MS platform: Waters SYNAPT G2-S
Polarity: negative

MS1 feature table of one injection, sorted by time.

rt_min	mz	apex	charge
11.05	850.491	7.4e2	-
11.05	890.508	6.6e2	-
11.05	913.490	6.2e2	-
11.05	760.402	6.2e2	-
11.05	759.513	5.8e2	-
11.05	803.624	5.1e2	-
11.05	321.210	4.5e2	-
11.06	355.321	4.1e3	1
11.06	875.461	9.0e2	-
11.06	626.364	8.7e2	-
11.06	849.539	6.2e2	-
11.06	581.305	4.8e2	-
11.06	916.504	4.4e2	-
11.08	634.371	9.2e2	-
11.08	903.524	6.6e2	-
11.10	548.296	4.0e3	1
11.10	875.490	1.8e3	-
11.10	578.238	1.8e3	-
11.10	802.488	8.9e2	-
11.10	822.539	7.7e2	-
11.10	870.478	6.9e2	-
11.10	794.493	5.9e2	-
11.10	864.533	4.2e2	-
11.11	476.274	9.6e2	-
11.11	796.580	8.3e2	-
11.11	869.473	7.7e2	-
11.11	828.490	7.1e2	-
11.13	818.504	2.3e3	-
11.13	915.505	7.2e2	-
11.13	814.444	5.8e2	-
11.13	297.243	5.5e2	-
11.13	652.381	4.2e2	-
11.15	888.480	1.3e3	-
11.15	863.438	1.0e3	-
11.15	688.382	7.6e2	-
11.15	902.505	7.1e2	-
11.15	825.468	4.5e2	-
11.17	718.535	1.9e3	-
11.17	840.447	1.9e3	-
11.17	771.570	1.8e3	-
11.17	524.300	1.4e3	-
11.17	863.430	1.2e3	-
11.17	874.505	1.1e3	1
11.17	878.588	8.5e2	-
11.17	311.294	7.4e2	-
11.17	690.506	7.2e2	-
11.17	967.542	6.4e2	-
11.17	984.469	5.1e2	-
11.19	850.463	3.1e3	1
11.19	765.525	2.4e3	-
11.19	856.499	1.9e3	-
11.19	772.579	1.5e3	-
11.19	724.498	1.5e3	1
11.19	788.622	1.4e3	-
11.19	880.505	1.3e3	-
11.19	816.447	1.3e3	-
11.19	800.472	1.1e3	-
11.19	802.562	1.0e3	-
11.19	862.508	9.3e2	-
11.19	797.651	9.0e2	-
11.19	618.376	8.7e2	-
11.19	838.550	8.4e2	-
11.19	872.489	7.8e2	-
11.19	716.572	7.4e2	-
11.19	847.519	7.4e2	-
11.19	813.531	6.8e2	-
11.19	780.511	6.4e2	-
11.19	604.360	6.1e2	-
11.19	718.391	6.0e2	-
11.19	845.673	6.0e2	-
11.19	468.305	5.7e2	-
11.21	640.289	1.9e3	-
11.21	863.553	1.5e3	-
11.21	772.584	1.3e3	-
11.21	769.504	1.2e3	-
11.21	783.514	1.1e3	-
11.21	908.531	1.1e3	-
11.21	888.446	1.1e3	1
11.21	880.492	1.1e3	-
11.21	892.474	1.0e3	1
11.21	784.473	8.7e2	-
11.21	870.534	7.2e2	-
11.21	746.420	7.1e2	-
11.21	816.571	5.9e2	-
11.21	596.353	5.2e2	-
11.21	693.620	5.2e2	-
11.23	770.566	3.4e3	-
11.23	506.324	3.2e3	1
11.23	745.499	3.2e3	-
11.23	864.444	2.1e3	1
11.23	814.430	1.2e3	1
11.23	912.486	1.0e3	-
11.23	816.554	9.7e2	-
11.23	850.518	8.8e2	-
11.23	839.435	7.6e2	-
11.23	885.483	7.0e2	-
11.23	760.520	6.5e2	-
11.23	905.522	6.1e2	-
11.23	772.639	5.5e2	-
11.23	636.353	5.3e2	-
